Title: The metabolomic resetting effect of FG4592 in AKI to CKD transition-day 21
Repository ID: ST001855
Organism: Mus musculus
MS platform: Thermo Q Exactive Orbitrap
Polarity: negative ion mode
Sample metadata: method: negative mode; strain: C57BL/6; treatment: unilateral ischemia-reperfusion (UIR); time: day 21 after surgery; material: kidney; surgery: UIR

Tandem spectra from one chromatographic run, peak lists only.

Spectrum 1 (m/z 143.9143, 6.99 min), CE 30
[74.0230,4]
[99.9244,100]
[100.0752,6]
[100.9244,10]
[115.9191,4]
[143.9145,19]

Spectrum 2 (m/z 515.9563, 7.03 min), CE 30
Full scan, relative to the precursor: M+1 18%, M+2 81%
[79.9553,5]
[80.9633,8]
[212.0018,100]
[213.0042,7]

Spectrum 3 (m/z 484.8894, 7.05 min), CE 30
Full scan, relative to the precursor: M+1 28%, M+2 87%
[85.0085,26]
[101.0225,16]
[111.0072,6]
[116.9052,19]
[118.9023,20]
[127.0190,13]
[145.0301,26]
[157.0301,17]
[162.9966,6]
[186.0451,22]
[187.0410,97]
[216.0554,24]
[217.0520,100]
[246.0667,21]
[247.0630,80]
[314.9417,14]
[316.9393,11]
[334.9687,23]
[336.9644,16]
[364.9781,25]
[366.9754,18]
[484.8910,38]

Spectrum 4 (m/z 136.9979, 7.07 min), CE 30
[93.0330,100]
[93.0440,13]
[94.0282,9]
[94.0362,4]
[99.9238,4]
[109.0028,16]

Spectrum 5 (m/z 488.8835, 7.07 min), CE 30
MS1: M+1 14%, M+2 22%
[85.0083,10]
[112.9697,6]
[118.9023,12]
[139.1389,6]
[145.0302,11]
[157.0302,7]
[165.1673,6]
[187.0408,54]
[212.0016,100]
[213.9405,7]
[217.0517,77]
[218.0555,9]
[247.0635,53]
[257.0516,6]
[270.8821,7]
[336.9658,8]
[338.9627,8]
[488.8829,13]

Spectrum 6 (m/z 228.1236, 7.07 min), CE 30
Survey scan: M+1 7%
[74.0232,52]
[126.0909,4]
[181.0714,3]
[228.1238,100]

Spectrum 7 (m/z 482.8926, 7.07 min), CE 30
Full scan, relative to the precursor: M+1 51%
[72.1041,6]
[85.0082,29]
[101.0228,13]
[111.0070,12]
[116.9056,50]
[145.0299,16]
[146.9153,7]
[157.0299,10]
[186.0445,30]
[187.0413,76]
[212.0022,8]
[216.0556,28]
[217.0518,100]
[246.0667,15]
[247.0630,74]
[255.3171,8]
[314.9410,15]
[334.9669,48]
[364.9776,42]
[482.8902,15]

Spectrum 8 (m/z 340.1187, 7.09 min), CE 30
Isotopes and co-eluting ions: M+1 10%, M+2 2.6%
[61.9868,100]
[303.1372,3]

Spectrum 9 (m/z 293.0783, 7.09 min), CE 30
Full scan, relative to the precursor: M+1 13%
[233.0565,100]
[234.0592,5]
[293.0784,29]

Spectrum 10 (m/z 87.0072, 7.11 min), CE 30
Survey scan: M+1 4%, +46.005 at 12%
[59.0120,5]
[75.0249,2]
[87.0072,100]

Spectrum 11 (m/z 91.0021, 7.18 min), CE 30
[84.9010,87]
[88.9385,100]

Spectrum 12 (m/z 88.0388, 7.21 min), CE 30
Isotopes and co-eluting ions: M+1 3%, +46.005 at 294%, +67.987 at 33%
[59.0123,17]
[60.9913,2]
[63.0346,1]
[71.0122,14]
[88.0388,100]

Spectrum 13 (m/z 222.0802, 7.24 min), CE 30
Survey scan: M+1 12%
[59.0121,3]
[79.9554,3]
[106.9793,3]
[129.0175,3]
[134.9177,1]
[222.0803,100]

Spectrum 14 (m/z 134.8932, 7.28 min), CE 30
[92.0238,76]
[99.9243,2]
[107.0348,3]
[134.8933,100]

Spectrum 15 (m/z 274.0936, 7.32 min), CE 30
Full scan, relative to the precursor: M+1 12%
[89.0228,100]
[116.9267,6]
[117.9283,3]
[156.1888,3]
[164.8507,4]
[177.9024,51]
[178.9020,7]
[202.0715,5]
[213.1039,5]
[274.0940,67]

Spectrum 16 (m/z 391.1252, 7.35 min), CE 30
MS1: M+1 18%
[56.5782,48]
[60.8040,49]
[168.0422,100]
[271.0842,92]

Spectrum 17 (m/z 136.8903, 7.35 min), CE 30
[65.9967,4]
[92.0490,6]
[93.0330,94]
[93.0440,12]
[94.0281,6]
[108.0438,4]
[109.0029,16]
[136.8904,100]

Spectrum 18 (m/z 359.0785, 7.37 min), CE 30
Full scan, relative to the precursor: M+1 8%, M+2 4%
[61.9868,100]

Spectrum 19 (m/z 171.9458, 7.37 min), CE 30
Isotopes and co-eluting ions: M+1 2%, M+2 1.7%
[59.0122,3]
[74.0230,22]
[93.0327,10]
[99.9242,44]
[111.0798,7]
[115.9192,100]
[116.9193,8]
[127.0751,8]
[127.1111,4]
[127.9554,3]
[128.1064,3]
[130.0860,21]
[144.0443,30]
[154.9460,29]
[171.9459,98]

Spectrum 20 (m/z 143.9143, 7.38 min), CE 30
[74.0231,5]
[99.9243,100]
[100.0750,5]
[100.9244,8]
[101.0591,3]
[143.9143,18]

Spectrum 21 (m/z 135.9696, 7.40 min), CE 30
[80.9636,5]
[92.0239,100]
[92.0489,7]
[93.0272,12]
[93.0330,63]
[93.0434,8]
[99.9243,6]
[108.0440,6]
[109.0030,15]
[135.9697,43]

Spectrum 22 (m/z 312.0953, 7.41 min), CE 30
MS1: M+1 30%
[55.0285,3]
[61.9864,6]
[134.0460,100]
[253.7188,4]

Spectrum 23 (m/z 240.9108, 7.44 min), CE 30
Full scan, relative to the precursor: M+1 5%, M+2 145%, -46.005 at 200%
[74.0228,6]
[87.0184,100]
[95.0002,82]
[109.0388,4]
[197.1304,5]
[204.0660,5]

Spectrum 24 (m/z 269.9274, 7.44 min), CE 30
[61.9868,100]

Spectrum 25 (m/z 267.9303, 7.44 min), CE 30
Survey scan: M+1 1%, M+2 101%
[61.9868,100]

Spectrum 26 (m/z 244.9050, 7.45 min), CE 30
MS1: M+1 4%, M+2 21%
[59.0121,4]
[74.0231,20]
[87.0184,100]
[95.0003,32]
[96.9973,34]
[143.0684,4]
[154.9462,32]

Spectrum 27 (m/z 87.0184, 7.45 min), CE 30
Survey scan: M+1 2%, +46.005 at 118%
[59.0121,5]
[59.0235,2]
[59.9835,1]
[69.0077,12]
[87.0184,100]

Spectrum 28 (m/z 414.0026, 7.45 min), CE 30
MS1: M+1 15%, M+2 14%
[117.0690,6]
[130.0646,5]
[160.0757,68]
[161.0791,10]
[204.0660,100]
[205.0698,20]

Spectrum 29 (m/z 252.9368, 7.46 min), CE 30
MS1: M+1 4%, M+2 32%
[87.0184,100]

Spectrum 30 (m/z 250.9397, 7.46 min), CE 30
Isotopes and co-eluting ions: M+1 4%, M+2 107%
[87.0184,100]
[116.9057,4]

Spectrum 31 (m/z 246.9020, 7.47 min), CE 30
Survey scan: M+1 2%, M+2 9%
[59.0121,5]
[74.0230,8]
[84.0436,29]
[87.0185,100]
[88.0218,6]
[94.9998,10]
[96.9972,62]
[116.9056,24]
[118.9027,21]
[128.0335,24]
[129.0902,7]
[154.9455,6]
[167.0332,12]

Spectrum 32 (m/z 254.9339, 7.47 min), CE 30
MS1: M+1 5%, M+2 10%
[87.0185,100]
[88.0216,5]
[120.8996,5]

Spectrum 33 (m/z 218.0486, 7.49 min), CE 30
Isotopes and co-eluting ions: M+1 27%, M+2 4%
[88.0389,36]
[90.9844,100]
[118.9794,61]
[132.0474,73]
[146.0810,20]
[172.9567,3]

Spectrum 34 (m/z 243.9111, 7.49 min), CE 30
[74.0228,10]
[87.0184,100]
[95.0002,54]
[96.9975,26]
[110.0229,15]
[146.9596,4]

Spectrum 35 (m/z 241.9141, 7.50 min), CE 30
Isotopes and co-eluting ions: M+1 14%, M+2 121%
[58.9815,4]
[87.0184,100]
[95.0003,55]
[96.9974,5]
[110.0234,7]
[138.1150,5]
[154.0942,5]
[230.0804,5]

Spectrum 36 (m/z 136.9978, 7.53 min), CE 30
[92.0488,4]
[93.0330,100]
[93.0440,15]
[94.0281,11]
[99.9242,4]
[109.0029,19]

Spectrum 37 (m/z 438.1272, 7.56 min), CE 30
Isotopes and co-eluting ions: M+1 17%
[61.9868,100]

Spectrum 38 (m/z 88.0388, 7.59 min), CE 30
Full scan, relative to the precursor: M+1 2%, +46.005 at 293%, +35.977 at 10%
[59.0122,17]
[71.0122,15]
[72.9915,2]
[88.0388,100]

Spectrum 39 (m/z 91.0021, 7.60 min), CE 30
[55.0786,100]

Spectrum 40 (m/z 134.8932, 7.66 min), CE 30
[92.0238,60]
[107.0346,2]
[134.8933,100]

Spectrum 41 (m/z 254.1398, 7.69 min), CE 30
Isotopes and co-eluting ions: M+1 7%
[74.0232,100]
[254.1397,8]

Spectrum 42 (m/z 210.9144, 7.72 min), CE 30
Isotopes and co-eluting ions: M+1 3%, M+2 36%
[50.9324,17]
[53.9956,16]
[55.0321,19]
[124.0387,96]
[153.0542,100]
[153.8550,22]
[155.1337,22]
[167.0599,37]
[167.1065,33]

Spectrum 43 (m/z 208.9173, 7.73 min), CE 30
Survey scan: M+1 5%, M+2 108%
[51.9435,56]
[59.0120,66]
[66.0330,100]
[124.0388,69]
[172.1850,65]
[181.0717,62]

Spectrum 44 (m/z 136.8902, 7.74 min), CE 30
[65.9967,2]
[92.0488,4]
[93.0330,72]
[93.0440,9]
[94.0282,5]
[99.9241,2]
[108.0439,4]
[109.0029,13]
[136.8904,100]

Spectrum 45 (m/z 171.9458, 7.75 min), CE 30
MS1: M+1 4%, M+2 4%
[74.0232,18]
[99.9243,43]
[111.0798,9]
[115.9192,100]
[116.9194,7]
[127.0751,4]
[127.1117,7]
[130.0859,21]
[144.0440,4]
[154.9462,32]
[171.9459,80]

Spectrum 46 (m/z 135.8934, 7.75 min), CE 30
[65.0127,4]
[80.9634,4]
[92.0239,100]
[92.0489,9]
[93.0271,9]
[93.0329,38]
[99.9241,5]
[108.0439,5]
[109.0029,8]
[135.8934,37]

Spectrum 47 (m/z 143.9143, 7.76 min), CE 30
[74.0230,3]
[99.9243,100]
[100.0753,5]
[100.9244,8]
[143.9144,18]

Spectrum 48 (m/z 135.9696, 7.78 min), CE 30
[65.0127,4]
[65.9967,4]
[80.9634,5]
[92.0238,100]
[92.0491,11]
[93.0330,73]
[93.0440,10]
[99.9243,10]
[108.0440,12]
[109.0029,19]
[135.9698,53]

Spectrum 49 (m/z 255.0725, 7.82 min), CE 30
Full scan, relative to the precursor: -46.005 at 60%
[64.8842,12]
[65.9901,13]
[74.0233,100]
[161.1128,17]
[187.0066,15]
[237.8699,34]

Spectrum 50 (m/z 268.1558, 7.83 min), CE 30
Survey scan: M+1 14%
[74.0232,100]
[268.1557,17]

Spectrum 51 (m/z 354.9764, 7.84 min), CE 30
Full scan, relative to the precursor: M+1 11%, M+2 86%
[64.0691,68]
[71.3380,72]
[91.2081,79]
[111.8406,84]
[142.3787,100]
[150.3221,86]
[198.4462,81]

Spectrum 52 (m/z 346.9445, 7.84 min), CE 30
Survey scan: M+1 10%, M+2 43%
[55.2384,40]
[56.8654,34]
[70.7763,37]
[76.3811,39]
[85.5705,36]
[91.8677,40]
[92.6710,100]
[102.1794,40]
[118.7367,43]

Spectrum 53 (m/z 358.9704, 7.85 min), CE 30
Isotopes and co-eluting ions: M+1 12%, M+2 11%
[77.2582,48]
[78.1334,41]
[82.9410,44]
[89.3309,40]
[92.6719,100]
[118.7244,46]
[122.4577,52]
[139.8668,45]
[214.0855,46]
[270.5786,47]
[291.6681,52]

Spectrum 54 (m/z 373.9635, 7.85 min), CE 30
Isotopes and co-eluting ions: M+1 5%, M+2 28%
[61.9868,100]

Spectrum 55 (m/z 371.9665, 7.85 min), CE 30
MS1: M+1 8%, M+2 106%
[61.9868,100]

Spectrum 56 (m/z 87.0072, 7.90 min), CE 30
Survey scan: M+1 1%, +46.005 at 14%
[59.0121,10]
[87.0073,100]

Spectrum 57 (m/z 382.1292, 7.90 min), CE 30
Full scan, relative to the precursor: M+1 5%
[61.9868,100]

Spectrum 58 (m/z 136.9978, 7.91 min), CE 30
[92.0489,6]
[93.0331,100]
[93.0441,15]
[94.0280,11]
[94.0361,4]
[108.0440,4]
[109.0029,21]

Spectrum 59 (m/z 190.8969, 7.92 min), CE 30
[102.9471,10]
[110.9395,49]
[120.0438,7]
[176.0105,100]
[190.8970,35]

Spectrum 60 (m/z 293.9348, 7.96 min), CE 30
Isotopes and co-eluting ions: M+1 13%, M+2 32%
[63.9118,4]
[69.0331,5]
[79.9554,4]
[96.0441,100]
[97.0472,5]
[118.9031,5]
[158.9773,5]
[174.0219,17]
[213.0588,79]
[214.0617,9]
[216.2372,5]
[232.0973,5]
[251.9772,4]
[280.2176,4]
